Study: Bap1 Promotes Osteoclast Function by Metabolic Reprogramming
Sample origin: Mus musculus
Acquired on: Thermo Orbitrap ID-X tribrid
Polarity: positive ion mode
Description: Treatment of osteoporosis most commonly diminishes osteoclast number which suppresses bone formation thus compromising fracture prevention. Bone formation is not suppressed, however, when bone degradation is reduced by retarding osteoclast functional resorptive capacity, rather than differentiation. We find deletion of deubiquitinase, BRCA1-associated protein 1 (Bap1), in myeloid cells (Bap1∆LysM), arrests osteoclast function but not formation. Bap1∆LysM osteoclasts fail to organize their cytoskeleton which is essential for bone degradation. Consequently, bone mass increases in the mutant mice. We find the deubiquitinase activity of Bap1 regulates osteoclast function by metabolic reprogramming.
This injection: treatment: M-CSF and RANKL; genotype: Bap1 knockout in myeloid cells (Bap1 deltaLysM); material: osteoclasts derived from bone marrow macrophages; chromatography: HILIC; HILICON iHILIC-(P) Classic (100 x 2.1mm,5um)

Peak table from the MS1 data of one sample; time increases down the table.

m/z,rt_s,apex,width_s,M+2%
118.093,219,5.6e4,10,-
660.064,219,5.5e4,19,-
662.061,219,5.3e4,10,-
107.060,219,5.3e4,10,-
132.056,219,4.9e4,20,-
609.058,219,4.8e4,22,-
166.097,219,4.5e4,47,-
366.549,219,4.1e4,7,-
202.078,219,2.1e3,24,-
91.029,221,1.6e5,130,-
262.165,221,1.3e5,15,-
395.048,221,9.5e4,9,-
133.064,221,5.5e4,10,-
165.114,221,4.6e4,61,-
230.047,221,4.5e4,18,-
222.149,221,4.3e4,21,-
214.144,221,4.2e4,19,-
658.068,221,4.0e4,9,-
79.230,221,3.6e4,10,-
296.043,221,2.7e4,11,-
723.054,222,2.9e4,10,-
234.041,222,2.3e4,23,-
204.117,226,1.4e5,8,-
480.176,226,3.2e4,12,-
151.087,226,2.4e4,14,-
137.042,227,1.6e5,10,-
204.129,227,1.5e5,12,-
640.440,227,1.4e5,14,-
110.035,227,1.3e5,14,-
559.151,227,1.3e5,10,-
327.141,227,1.1e5,8,-
346.310,227,9.8e4,7,-
304.313,227,9.3e4,8,-
813.396,227,6.7e4,12,-
205.120,227,6.6e4,12,-
270.085,227,6.3e4,14,-
81.045,227,5.4e4,215,-
145.050,227,4.7e4,12,-
194.085,227,4.2e4,12,-
137.054,227,3.4e4,12,-
91.054,227,3.2e4,14,-
137.057,227,2.4e4,10,-
85.028,229,1.6e5,12,-
119.035,229,1.6e5,14,-
212.237,229,1.2e5,7,-
299.208,229,9.1e4,14,-
372.347,229,8.7e4,7,-
76.074,229,8.7e4,8,-
76.075,229,8.5e4,8,-
91.054,229,7.3e4,10,-
389.057,229,7.2e4,77,-
400.183,229,7.1e4,8,-
309.126,229,6.2e4,14,-
115.087,229,6.2e4,8,-
307.044,229,5.8e4,12,-
401.287,229,4.8e4,7,-
144.102,229,4.5e4,15,-
94.040,229,4.5e4,12,-
204.129,231,1.2e5,15,-
137.050,231,1.0e5,10,-
376.357,231,5.2e4,7,-
256.300,233,1.3e5,9,-
101.071,234,4.1e4,40,-
290.284,234,3.8e4,7,-
132.056,234,3.5e4,82,-
242.158,236,4.2e4,80,-
175.053,236,3.2e4,11,-
318.279,238,5.1e4,7,-
402.358,238,3.8e4,7,-
479.261,238,2.0e4,13,-
114.091,238,1.3e4,39,-
276.269,240,7.3e4,9,-
387.272,240,2.3e4,14,-
86.098,240,2.2e4,13,-
130.050,240,1.7e4,22,-
99.075,240,9.8e3,31,-
187.108,240,8.6e3,29,-
102.128,241,1.1e5,47,-
318.300,241,9.8e4,26,-
162.076,241,7.4e4,16,-
415.212,241,4.0e4,11,-
432.238,241,3.0e4,29,-
111.092,241,1.5e4,25,-
322.176,241,1.3e4,9,-
464.206,241,9.4e3,11,-
469.240,243,5.1e4,19,-
730.167,243,4.2e4,7,-
268.104,243,4.1e4,13,-
348.326,243,4.1e4,9,-
362.327,243,3.2e4,11,-
134.071,243,1.5e4,25,-
555.361,243,1.5e4,9,-
263.196,243,1.5e4,7,-
133.099,243,1.4e4,16,-
116.037,243,1.3e4,14,-
148.060,243,1.2e4,14,-
123.092,243,1.2e4,50,-
714.029,243,1.1e4,57,-
365.207,243,9.6e3,24,-
114.055,243,8.5e3,39,-
100.039,243,8.5e3,9,-
111.080,243,7.7e3,43,-
228.269,245,1.1e5,9,-
88.076,245,9.9e4,13,-
224.113,245,4.7e4,11,-
132.105,245,4.7e4,16,-
244.079,245,2.8e4,9,-
206.102,245,2.8e4,11,-
515.355,245,2.7e4,14,-
69.070,245,2.2e4,13,-
157.097,245,1.7e4,15,-
585.840,245,1.5e4,7,-
168.066,245,1.5e4,16,-
221.092,245,1.2e4,22,-
326.217,245,1.1e4,7,-
174.077,245,1.1e4,27,-
169.097,245,8.8e3,33,-
92.032,245,8.1e3,22,-
167.081,245,7.0e3,37,-
136.076,245,6.0e3,16,-
222.097,247,8.8e4,9,-
186.076,247,4.6e4,11,-
96.044,247,2.8e4,11,-
432.209,247,2.2e4,15,-
144.066,247,2.1e4,22,-
181.064,247,1.6e4,11,-
141.066,247,8.6e3,20,-
171.149,247,8.0e3,31,-
671.852,249,4.5e4,7,-
460.313,249,3.7e4,15,-
716.346,249,3.2e4,9,-
141.113,249,2.8e4,13,-
302.305,249,2.3e4,11,-
718.022,249,2.3e4,60,-
543.362,249,1.6e4,15,-
124.059,249,8.6e3,35,-
148.087,249,8.2e3,18,-
257.150,249,6.8e3,28,-
248.149,250,4.2e4,11,-
214.253,250,2.2e4,11,-
271.201,250,1.1e4,13,-
247.073,250,1.1e4,50,-
149.071,250,9.9e3,15,-
307.033,250,6.9e3,19,-
179.107,250,6.1e3,28,-
148.097,252,5.7e4,13,-
790.443,252,3.6e4,9,-
174.124,252,3.5e4,7,-
782.569,252,2.8e4,16,-
275.277,252,2.2e4,29,-
808.584,252,2.1e4,16,-
538.281,252,1.7e4,9,-
502.294,252,1.7e4,29,-
162.112,252,1.5e4,9,-
74.060,252,1.0e4,29,-
591.350,252,6.8e3,7,-
506.150,254,3.6e4,15,-
258.181,254,1.6e4,13,-
300.290,254,1.5e4,13,-
282.191,254,1.3e4,13,-
220.118,254,9.4e3,33,-
168.077,254,6.9e3,17,-
147.113,254,5.5e3,19,-
244.093,256,1.5e5,11,-
170.118,256,6.5e4,15,-
320.295,256,2.8e4,15,-
549.065,256,2.2e4,46,-
341.182,256,1.2e4,24,-
711.569,256,1.1e4,41,-
462.191,256,9.0e3,7,-
133.032,258,1.5e5,7,-
401.251,258,6.9e4,11,-
160.108,258,2.1e4,9,-
239.149,258,2.0e4,19,-
107.060,258,1.7e4,35,-
76.039,258,6.2e3,26,-
129.102,260,8.3e4,13,-
873.431,260,4.1e4,7,-
397.045,260,2.8e4,46,-
499.251,260,2.4e4,9,-
662.061,260,2.3e4,57,-
522.274,260,1.3e4,15,-
441.235,260,9.3e3,15,-
870.450,260,7.9e3,15,-
179.048,260,7.8e3,19,-
181.999,260,6.4e3,19,-
104.053,262,6.1e4,13,-
856.404,262,2.5e4,8,-
558.051,262,1.7e4,26,-
102.055,262,1.6e4,28,-
264.652,262,1.4e4,17,-
749.915,262,1.0e4,7,-
78.785,262,1.0e4,52,-
78.786,262,8.9e3,52,-
228.171,262,8.7e3,8,-
311.185,262,6.1e3,13,-
119.060,262,5.9e3,26,-
116.107,262,5.8e3,13,-
151.058,262,5.6e3,8,-
430.302,263,9.7e4,11,-
651.317,263,4.6e4,8,-
200.237,263,3.8e4,9,-
373.245,263,2.6e4,13,-
202.217,263,2.4e4,11,-
359.265,263,2.1e4,13,-
286.044,263,1.9e4,44,-
178.123,263,1.1e4,43,-
215.139,263,9.7e3,32,-
139.087,263,9.4e3,46,-
347.000,263,9.0e3,46,-
250.144,263,7.7e3,9,-
149.082,263,7.4e3,17,-
365.550,265,6.5e4,41,-
687.215,265,4.7e4,9,-
472.555,265,2.5e4,31,-
723.389,265,2.4e4,8,-
498.340,265,1.0e4,15,-
475.551,265,9.9e3,32,-
817.076,265,8.8e3,26,-
180.038,265,8.7e3,37,-
371.193,265,7.7e3,13,-
710.570,265,7.3e3,19,-
472.324,265,6.7e3,9,-
128.082,265,5.8e3,15,-
559.356,267,8.1e4,11,-
541.371,267,7.2e4,13,-
458.309,267,6.3e4,13,-
74.097,267,3.6e4,15,-
245.149,267,1.7e4,42,-
407.229,267,1.1e4,8,-
566.294,267,1.0e4,19,-
579.561,267,6.5e3,26,-
164.107,267,6.2e3,17,-
204.134,269,1.2e5,15,-
241.204,269,6.1e4,15,-
118.065,269,5.7e4,15,-
144.081,269,4.4e4,13,-
392.052,269,3.4e4,26,-
170.060,269,1.6e4,15,-
722.052,269,7.3e3,22,-
579.551,269,7.2e3,11,-
981.078,269,7.2e3,22,-
823.067,269,6.2e3,21,-
98.071,271,1.6e5,66,-
555.056,271,9.5e4,43,-
146.060,271,8.1e4,11,-
688.156,271,7.1e4,8,-
605.063,271,7.0e4,52,-
450.048,271,6.5e4,62,-
556.054,271,5.7e4,46,-
418.554,271,5.5e4,41,-
364.552,271,5.3e4,46,-
184.072,271,4.2e4,11,-
244.129,271,3.6e4,11,-
874.073,271,3.5e4,46,-
875.072,271,3.2e4,33,41
312.547,271,3.1e4,41,-
473.554,271,2.8e4,46,-
443.058,271,2.7e4,11,-
580.309,271,2.5e4,6,-
363.553,271,2.4e4,39,-
553.558,271,2.3e4,15,-
552.559,271,2.1e4,35,-
579.296,271,2.0e4,9,-
266.234,271,2.0e4,11,-
449.224,271,1.9e4,11,-
159.092,271,1.9e4,15,-
610.056,271,1.8e4,26,-
715.564,271,1.6e4,32,-
131.118,271,1.5e4,40,-
368.546,271,1.5e4,33,-
258.108,271,1.4e4,6,-
132.081,271,1.4e4,15,-
139.095,271,1.2e4,65,-
284.047,271,1.2e4,33,-
760.585,271,7.8e3,15,-
165.102,271,7.7e3,17,-
578.562,271,7.4e3,15,-
206.154,271,7.2e3,30,-
502.051,271,5.8e3,26,-
488.319,271,5.2e3,9,-
608.059,273,4.3e4,41,-
196.067,273,3.4e4,52,-
603.066,273,2.9e4,48,-
421.549,273,2.2e4,32,-
471.557,273,2.1e4,24,-
551.561,273,2.0e4,20,-
390.054,273,1.4e4,26,-
288.041,273,1.4e4,22,-
179.043,273,1.3e4,19,-
157.170,273,1.0e4,24,-
177.046,273,9.4e3,26,-
144.102,273,7.1e3,13,-
158.118,273,6.9e3,20,-
181.038,275,1.7e5,59,-
393.051,275,1.6e5,52,-
289.041,275,1.4e5,60,-
551.062,275,1.2e5,43,-
337.051,275,5.7e4,44,-
420.551,275,4.7e4,41,-
79.229,275,4.2e4,48,-
367.548,275,3.4e4,22,-
658.067,275,3.3e4,62,-
799.448,275,3.2e4,7,-
79.230,275,3.1e4,48,-
79.007,275,3.0e4,50,-
79.451,275,2.8e4,48,-
470.558,275,2.7e4,9,-
79.008,275,2.4e4,48,-
291.038,275,2.3e4,60,-
79.452,275,2.1e4,50,-
474.552,275,2.0e4,26,-
183.035,275,2.0e4,28,-
422.548,275,2.0e4,20,-
416.556,275,1.9e4,19,-
272.197,275,1.6e4,22,-
500.053,275,1.3e4,19,-
79.673,275,1.1e4,55,-
399.041,275,1.1e4,41,-
362.555,275,1.1e4,28,-
602.068,275,8.6e3,7,-
72.044,275,7.0e3,8,-
367.047,275,5.6e3,15,-
310.545,275,5.4e3,13,-
554.057,277,1.6e5,46,-
344.041,277,1.0e5,67,-
445.055,277,7.9e4,46,-
550.063,277,7.5e4,41,-
419.552,277,5.3e4,44,-
210.043,277,5.3e4,9,-
160.097,277,4.1e4,9,-
238.165,277,3.7e4,9,-
228.098,277,3.1e4,7,-
142.061,277,2.0e4,9,-
727.436,277,1.7e4,7,-
712.568,277,1.6e4,21,-
126.022,277,1.3e4,7,-
122.098,277,8.2e3,26,-
609.307,277,7.9e3,9,-
232.044,278,9.5e4,59,-
123.056,278,8.7e4,17,-
402.271,278,1.2e4,11,-
327.166,278,1.1e4,7,-
178.041,278,1.0e4,41,-
130.086,278,1.0e4,48,-
73.034,278,9.6e3,32,-
276.196,278,8.8e3,15,-
248.170,278,6.4e3,17,-
175.071,280,6.3e4,7,-
194.070,280,3.2e4,63,-
130.050,280,2.4e4,20,-
656.070,280,2.3e4,50,-
71.037,280,2.2e4,32,-
84.044,280,2.1e4,9,-
158.045,280,2.1e4,7,-
186.222,280,1.8e4,5,-
468.771,280,1.6e4,11,-
580.556,280,1.2e4,28,-
606.560,280,9.1e3,24,-
126.037,280,7.6e3,15,-
168.077,280,7.5e3,11,-
204.087,282,9.7e4,11,-
606.062,282,6.5e4,46,-
138.055,282,3.7e4,21,-
495.063,282,3.3e4,70,-
127.050,282,3.0e4,9,-
311.549,282,2.8e4,41,-
723.052,282,2.6e4,60,-
221.113,282,2.5e4,11,-
290.002,282,2.2e4,55,-
88.064,282,1.9e4,46,-
313.546,282,1.9e4,26,-
664.058,282,1.8e4,20,-
79.674,282,1.1e4,52,-
339.056,282,1.1e4,43,-
819.073,282,1.0e4,24,-
124.040,282,8.5e3,15,-
526.555,282,7.5e3,20,-
314.544,282,7.2e3,22,-
341.052,282,6.5e3,18,-
710.071,284,8.7e4,60,-
583.309,284,6.9e4,7,-
321.112,284,5.9e4,7,-
687.216,284,4.3e4,9,-
417.555,284,4.2e4,48,-
310.550,284,2.0e4,9,-
713.566,284,1.9e4,11,-
554.556,284,1.8e4,31,-
384.097,284,1.4e4,11,-
143.064,284,1.3e4,13,-
68.049,284,1.0e4,14,-
90.061,284,6.8e3,24,-
136.076,284,5.8e3,17,-
116.073,286,8.9e4,9,-
230.047,286,7.5e4,60,-
152.056,286,5.8e4,13,-
116.075,286,2.6e4,9,-
872.076,286,2.5e4,46,-
449.049,286,2.4e4,15,-
435.209,286,2.4e4,9,-
